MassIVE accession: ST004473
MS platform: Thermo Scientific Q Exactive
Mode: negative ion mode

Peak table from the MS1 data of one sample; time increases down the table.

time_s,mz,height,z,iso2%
1065,509.988,3.0e5,-,-
1065,386.783,1.6e6,-,-
1065,735.007,1.6e6,2,-
1065,838.043,1.1e6,-,-
1065,468.707,8.8e5,-,-
1065,723.025,6.5e5,2,-
1065,769.023,5.5e5,-,-
1065,387.320,4.9e5,-,-
1065,803.963,4.8e5,-,-
1065,462.938,4.6e5,-,-
1065,537.016,4.5e5,-,-
1065,550.618,4.4e5,-,-
1065,682.024,4.2e5,-,-
1065,652.962,3.8e5,-,-
1065,389.006,3.8e5,-,-
1065,101.061,3.0e5,-,-
1065,727.481,2.5e5,-,-
1065,920.046,6.4e5,-,-
1065,863.007,4.2e5,-,-
1065,785.017,4.0e5,-,-
1065,87.009,3.4e5,-,-
1065,128.005,3.0e5,-,-
1066,969.034,3.4e5,-,-
1066,874.989,3.1e5,-,-
1066,156.928,2.9e5,-,-
1066,106.041,1.3e6,-,-
1066,932.527,5.0e5,-,-
1066,494.996,3.7e5,-,-
1066,183.014,3.4e5,-,-
1066,945.008,2.9e5,-,-
1067,891.025,1.2e6,-,-
1067,612.002,8.0e5,-,-
1067,840.971,6.0e5,2,-
1067,665.984,5.5e5,-,-
1067,472.037,5.5e5,-,-
1067,781.004,5.3e5,-,-
1067,674.538,5.0e5,-,-
1067,551.443,4.2e5,-,-
1067,660.989,3.4e5,-,-
1067,808.984,2.8e5,-,-
1067,850.024,1.6e6,-,-
1067,887.030,4.8e5,-,-
1067,774.976,4.5e5,-,-
1067,142.325,3.2e5,-,-
1067,787.989,1.1e6,-,-
1067,973.529,5.1e5,-,-
1067,816.970,2.8e5,-,-
1068,821.504,1.0e6,-,-
1068,223.145,8.4e5,-,-
1068,305.230,7.3e5,-,-
1068,800.471,3.9e5,-,-
1068,469.352,7.9e5,-,-
1068,951.994,6.1e5,-,-
1068,885.966,3.6e5,-,-
1068,899.012,7.8e5,-,-
1068,797.543,6.9e5,-,-
1068,583.482,6.4e5,-,-
1068,695.006,5.2e5,-,-
1068,633.538,4.8e5,-,-
1068,944.508,4.6e5,-,-
1068,444.986,4.2e5,-,-
1068,139.731,4.0e5,-,-
1068,636.043,3.7e5,-,-
1068,412.993,2.9e5,-,-
1069,624.484,9.3e5,-,-
1069,304.822,8.7e5,-,-
1069,715.540,7.0e5,-,-
1069,879.546,5.8e5,-,-
1069,777.010,5.3e5,-,-
1069,493.492,4.7e5,-,-
1069,628.477,4.4e5,-,-
1069,561.975,4.2e5,-,-
1069,920.981,4.1e5,-,-
1069,723.527,3.8e5,-,-
1069,166.984,3.6e5,-,-
1069,595.491,3.6e5,-,-
1069,364.978,2.8e5,-,-
1069,130.088,1.0e6,-,-
1069,850.525,9.3e5,-,-
1069,764.027,7.3e5,2,-
1069,981.015,4.6e5,-,-
1069,851.025,4.6e5,-,-
1069,73.029,4.4e5,-,-
1069,756.040,1.4e6,-,-
1069,604.516,1.2e6,-,-
1069,512.986,8.3e5,-,-
1069,616.999,7.9e5,-,-
1069,144.024,6.1e5,-,-
1069,308.031,5.8e5,-,-
1069,911.995,3.8e5,-,-
1069,703.013,3.4e5,-,-
1069,775.969,3.0e5,-,-
1070,776.008,1.5e6,2,-
1070,858.011,1.0e6,-,-
1070,873.985,8.3e5,-,-
1070,829.491,7.0e5,-,-
1070,833.485,6.0e5,-,-
1070,602.978,5.9e5,-,-
1070,669.479,5.9e5,-,-
1070,881.972,5.6e5,-,-
1070,781.004,4.9e5,-,-
1070,592.030,4.2e5,-,-
1070,881.049,3.6e5,-,-
1070,673.996,3.3e5,-,-
1070,718.047,3.2e5,-,-
1070,167.065,3.0e5,-,-
1070,386.783,1.7e6,-,-
1070,903.508,7.1e5,-,-
1070,653.504,6.0e5,-,-
1070,887.531,4.9e5,-,-
1070,550.618,4.6e5,-,-
1070,591.992,4.4e5,-,-
1070,892.028,4.2e5,-,-
1070,329.987,3.3e5,-,-
1070,772.015,3.2e5,-,-
1070,961.549,3.1e5,-,-
1070,727.521,1.6e6,-,-
1070,468.704,7.9e5,-,-
1070,846.030,7.2e5,-,-
1070,805.028,7.2e5,2,-
1070,563.515,6.1e5,-,-
1070,386.739,5.4e5,-,-
1070,905.012,3.6e5,-,-
1070,757.042,3.0e5,-,-
1071,726.978,7.2e5,-,-
1071,635.992,6.5e5,-,-
1071,792.483,5.5e5,-,-
1071,142.326,3.6e5,-,-
1071,992.994,3.5e5,-,-
1071,900.014,3.1e5,-,-
1071,292.004,3.0e5,-,-
1071,788.490,6.5e5,-,-
1071,767.982,4.0e5,-,-
1071,143.108,3.2e5,-,-
1071,612.503,4.0e5,-,-
1071,841.472,3.7e5,-,-
1071,652.962,3.5e5,-,-
1072,222.892,8.7e5,-,-
1072,922.973,6.4e5,-,-
1072,911.494,6.0e5,-,-
1072,940.013,7.1e5,1,-
1072,653.003,1.5e6,-,-
1072,624.484,1.1e6,2,-
1072,736.008,7.2e5,-,-
1072,783.995,5.8e5,-,-
1072,682.025,4.8e5,-,-
1072,386.732,4.2e5,-,-
1072,156.928,4.1e5,-,-
1072,718.467,3.4e5,-,-
1072,611.960,2.9e5,-,-
1072,742.993,6.4e5,2,-
1072,676.965,6.2e5,-,-
1072,796.476,5.7e5,-,-
1072,594.962,4.1e5,-,-
1072,854.017,2.7e5,-,-
1072,551.450,2.1e5,-,-
1073,828.990,1.7e6,-,-
1073,705.986,1.6e6,-,-
1073,387.272,1.2e6,-,-
1073,583.482,7.1e5,-,-
1073,747.488,6.7e5,-,-
1073,665.485,6.3e5,-,-
1073,877.978,5.4e5,-,-
1073,870.491,5.2e5,-,-
1073,865.999,5.2e5,2,-
1073,811.950,3.4e5,-,-
1073,889.959,3.3e5,-,-
1073,631.969,1.3e6,-,-
1073,606.999,7.7e5,-,-
1073,824.997,5.9e5,2,-
1073,635.963,5.8e5,-,-
1073,660.990,5.7e5,-,-
1073,766.955,4.5e5,-,-
1073,885.965,3.8e5,-,-
1073,906.999,3.7e5,-,-
1073,236.065,2.8e5,-,-
1073,915.486,2.6e5,-,-
1073,541.979,1.0e6,2,-
1073,795.976,7.3e5,-,-
1073,701.992,7.2e5,2,-
1073,223.145,7.1e5,-,-
1073,389.291,6.5e5,-,-
1073,386.776,5.1e5,-,-
1073,714.472,4.5e5,-,-
1073,626.945,4.3e5,-,-
1073,807.957,3.8e5,2,-
1073,677.466,3.4e5,-,-
1073,139.727,3.0e5,-,-
1073,468.697,2.3e5,-,-
1074,304.848,9.7e5,-,-
1074,910.992,8.1e5,-,-
1074,829.991,5.8e5,1,-
1074,643.950,5.5e5,-,-
1074,561.976,4.8e5,-,-
1074,632.470,4.2e5,-,-
1074,755.475,3.8e5,-,-
1074,927.968,2.8e5,-,-
1074,852.952,1.1e6,-,-
1074,725.953,5.8e5,2,-
1074,673.473,5.0e5,-,-
1074,689.947,4.7e5,1,-
1074,950.928,4.4e5,1,-
1074,549.966,4.0e5,-,-
1074,893.952,3.7e5,-,-
1074,803.963,3.7e5,-,-
1074,759.969,3.4e5,-,-
1074,845.965,3.1e5,-,-
1074,222.910,1.1e6,-,-
1074,934.954,1.0e6,1,-
1074,583.984,8.1e5,-,-
1074,639.956,8.0e5,2,-
1074,544.941,7.3e5,-,-
1074,747.989,6.2e5,1,-
1074,584.980,5.7e5,-,-
1074,684.951,5.2e5,-,-
1074,591.469,4.6e5,-,-
1074,651.966,3.6e5,-,-
1074,569.963,3.4e5,-,-
1074,774.941,3.2e5,-,-
1074,142.085,2.4e5,-,-
1075,770.948,1.7e6,1,-
1075,680.958,1.4e6,1,-
1075,443.997,8.7e5,-,-
1075,338.969,8.3e5,-,-
1075,713.973,7.8e5,-,-
1075,837.979,7.6e5,-,-
1075,721.959,7.2e5,-,-
1075,486.983,6.8e5,-,-
1075,860.939,5.5e5,-,-
1075,666.984,5.2e5,-,-
1075,942.940,4.8e5,-,-
1075,729.945,4.0e5,-,-
1075,778.935,4.0e5,-,-
1075,167.066,3.6e5,-,-
1075,403.259,3.3e5,-,-
1075,240.998,3.2e5,-,-
1075,681.458,3.1e5,2,-
1075,140.009,2.9e5,-,-
1075,794.966,2.6e5,-,-
1075,643.979,2.1e5,-,-
1075,157.054,1.0e6,-,-
1075,786.922,6.5e5,-,-
1075,502.957,3.9e5,-,-
1075,642.918,2.5e5,-,-
1075,884.897,2.3e5,-,-
1075,650.987,6.6e5,-,-
1075,868.925,5.0e5,-,-
1075,87.009,4.0e5,-,-
1075,647.943,3.1e5,-,-
1075,97.027,2.9e5,-,-
1075,139.730,2.7e5,-,-
1075,599.457,2.6e5,-,-
1075,524.938,1.3e6,1,-
1075,254.968,1.3e6,-,-
1075,130.088,1.3e6,-,-
1075,568.985,1.2e6,1,13
1075,598.955,1.1e6,1,-
1075,540.969,9.0e5,-,-
1075,704.919,5.8e5,-,-
1075,696.932,5.3e5,-,-
1075,692.939,4.0e5,-,-
1075,958.914,3.5e5,-,-
1075,651.937,3.4e5,-,-
1075,756.952,3.2e5,-,-
1075,685.453,2.5e5,-,-
1075,876.914,2.5e5,-,-
1075,622.973,2.4e5,-,-
1075,720.892,2.3e5,-,-
1076,458.967,1.5e6,1,14
1076,380.935,1.3e6,-,-
1076,78.959,1.3e6,-,-
1076,516.951,8.1e5,-,-
1076,584.959,6.4e5,-,-
1076,548.957,6.2e5,-,-
1076,473.111,6.1e5,-,-
1076,622.916,6.0e5,-,-
1076,396.909,3.1e5,-,-
1076,712.906,2.4e5,-,-
1076,402.746,2.4e5,-,-
1076,570.962,2.4e5,-,-
1076,295.089,2.3e5,-,-
1076,610.938,2.2e5,-,-
1076,434.948,7.0e5,-,-
1076,450.980,6.6e5,-,-
1076,200.955,5.6e5,-,-
1076,712.963,5.2e5,-,-
1076,474.940,4.2e5,-,-
1076,674.949,3.5e5,-,-
1076,142.975,3.5e5,-,-
1076,555.114,3.3e5,-,-
1076,532.925,3.1e5,-,-
1076,561.947,3.0e5,-,-
1076,630.960,6.0e5,-,-
1076,352.945,5.0e5,-,-
1076,166.984,4.3e5,-,-
1076,392.938,2.8e5,-,-
1076,571.088,2.8e5,-,-
1076,98.975,2.7e5,-,-
1076,180.932,2.4e5,-,-
1077,196.983,1.7e6,-,-
1077,294.961,1.3e6,-,-
1077,391.108,1.1e6,-,-
1077,223.124,1.0e6,-,-
1077,276.950,9.0e5,-,-
1077,442.936,8.8e5,-,-
1077,194.947,7.9e5,-,-
1077,158.970,6.6e5,-,-
1077,240.973,4.7e5,-,-
1077,114.980,4.7e5,-,-
1077,404.979,3.2e5,-,-
1077,478.912,3.1e5,-,-
1077,690.923,3.0e5,-,-
1077,666.961,2.7e5,-,-
1077,156.005,2.3e5,-,-
1077,526.938,2.3e5,-,-
1077,458.910,2.2e5,-,-
1077,854.929,2.2e5,-,-
1077,564.931,2.2e5,-,-
1077,708.946,2.1e5,-,-
1077,420.955,2.0e5,-,-
1077,298.932,1.3e6,-,-
1077,154.062,1.2e6,-,-
1077,243.075,1.1e6,-,-
1077,368.977,1.0e6,-,-
1077,204.971,1.0e6,-,-
1077,131.083,1.0e6,-,-
1077,176.984,1.0e6,-,-
1077,286.974,8.8e5,-,-
1077,360.932,7.9e5,-,-
1077,358.953,7.6e5,-,-
1077,213.086,6.3e5,-,-
1077,407.081,4.7e5,-,-
1077,100.010,4.5e5,-,-
1077,180.038,3.5e5,-,-
1077,236.065,3.4e5,-,-
1077,143.108,3.2e5,-,-
1077,100.986,3.2e5,-,-
1077,134.048,2.5e5,-,-
1077,247.985,2.4e5,-,-
1077,556.943,2.4e5,-,-
1077,314.906,2.2e5,-,-
1077,261.979,2.1e5,-,-
1077,143.071,2.1e5,-,-
